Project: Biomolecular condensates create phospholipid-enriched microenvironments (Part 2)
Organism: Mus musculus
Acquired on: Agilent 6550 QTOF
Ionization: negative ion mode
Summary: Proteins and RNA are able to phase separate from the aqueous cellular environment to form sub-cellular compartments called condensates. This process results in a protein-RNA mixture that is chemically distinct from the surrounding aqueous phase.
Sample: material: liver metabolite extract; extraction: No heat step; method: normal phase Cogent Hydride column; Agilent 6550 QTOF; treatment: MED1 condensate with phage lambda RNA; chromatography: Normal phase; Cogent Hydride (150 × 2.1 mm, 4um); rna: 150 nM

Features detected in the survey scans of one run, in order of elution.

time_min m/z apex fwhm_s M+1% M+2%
2.28 425.012 2.7e4 25 - -
2.28 303.083 1.8e4 8 - -
2.28 304.024 1.7e4 11 - -
2.28 171.139 1.7e4 14 - -
2.28 295.890 1.6e4 11 - -
2.28 371.868 1.6e4 12 - -
2.28 338.009 1.5e4 30 - -
2.28 255.088 1.5e4 25 - -
2.28 143.108 1.5e4 9 - -
2.30 189.041 4.6e4 16 - -
2.30 111.018 4.4e4 15 - -
2.30 39.004 4.1e4 138 - -
2.30 332.174 2.7e4 19 - -
2.30 440.992 2.6e4 7 - -
2.30 361.006 1.8e4 43 - -
2.30 158.106 1.6e4 13 - -
2.30 236.998 1.5e4 39 - -
2.30 426.014 1.4e4 16 - -
2.32 182.031 3.8e4 31 - -
2.32 108.487 3.6e4 27 - -
2.32 379.252 2.3e4 32 - -
2.32 265.000 1.7e4 11 - -
2.32 121.030 1.6e4 47 - -
2.32 418.020 1.6e4 42 - -
2.32 146.042 1.5e4 12 - -
2.33 331.001 2.2e4 18 - -
2.35 228.161 3.1e4 33 - -
2.35 114.031 3.0e4 11 - -
2.35 401.008 1.6e4 90 - -
2.35 97.004 1.6e4 7 - -
2.35 285.998 1.6e4 34 - -
2.35 187.048 1.5e4 6 - -
2.38 154.018 3.3e4 22 - -
2.38 255.938 3.0e4 17 - -
2.38 548.024 2.4e4 24 - -
2.38 510.068 1.9e4 11 - -
2.38 138.002 1.8e4 8 - -
2.40 94.981 4.7e4 32 - -
2.40 302.996 2.9e4 21 - -
2.40 590.150 2.2e4 8 - -
2.40 262.998 1.6e4 13 - -
2.42 491.005 2.0e4 15 - -
2.43 317.042 4.4e4 20 - -
2.43 311.169 2.0e4 38 - -
2.45 135.972 1.9e4 46 - -
2.45 273.001 1.8e4 32 - -
2.45 272.047 1.6e4 7 - -
2.47 473.029 4.5e4 14 36 -
2.48 204.993 1.9e4 128 - -
2.48 60.017 1.6e4 23 - -
2.50 331.037 2.3e4 18 - -
2.50 469.006 1.9e4 110 - -
2.50 313.005 1.7e4 22 - -
2.50 302.009 1.5e4 8 - -
2.52 373.008 2.4e4 102 - -
2.52 238.979 2.0e4 9 - -
2.53 289.265 2.3e4 15 - -
2.53 307.078 1.9e4 19 - -
2.55 250.953 3.9e4 15 - -
2.56 258.922 3.0e4 29 - -
2.56 307.102 1.9e4 66 - -
2.56 182.996 1.7e4 27 - -
2.58 331.026 2.6e4 5 - -
2.58 268.994 2.1e4 87 - -
2.60 386.019 1.9e4 11 - -
2.60 325.001 1.7e4 66 - -
2.60 219.994 1.6e4 10 - -
2.62 369.006 2.3e4 114 - -
2.62 503.007 2.2e4 71 - -
2.62 215.067 2.1e4 42 - -
2.62 394.996 1.6e4 22 - -
2.63 503.268 3.4e4 22 - -
2.63 330.041 2.8e4 71 - -
2.63 178.050 2.0e4 13 - -
2.63 351.221 2.0e4 9 - -
2.63 505.011 1.5e4 23 - -
2.65 131.035 2.8e4 41 - -
2.65 143.082 2.3e4 16 - -
2.65 334.062 2.2e4 49 - -
2.65 352.858 2.0e4 7 - -
2.65 143.108 1.8e4 7 - -
2.65 157.123 1.8e4 7 - -
2.67 219.489 4.6e4 22 - -
2.67 158.106 3.3e4 21 - -
2.67 333.032 3.3e4 28 - -
2.67 332.175 2.7e4 19 - -
2.67 227.202 2.3e4 10 - -
2.67 123.545 2.0e4 14 - -
2.67 171.139 2.0e4 9 - -
2.67 238.985 1.9e4 15 - -
2.67 379.252 1.9e4 7 - -
2.67 159.066 1.9e4 8 - -
2.67 269.249 1.8e4 7 - -
2.67 284.268 1.7e4 7 - -
2.67 213.186 1.6e4 5 - -
2.68 173.958 4.6e4 21 - -
2.68 174.955 4.6e4 13 - -
2.68 151.061 3.8e4 9 - -
2.68 235.923 3.3e4 19 - -
2.68 127.016 2.6e4 12 - -
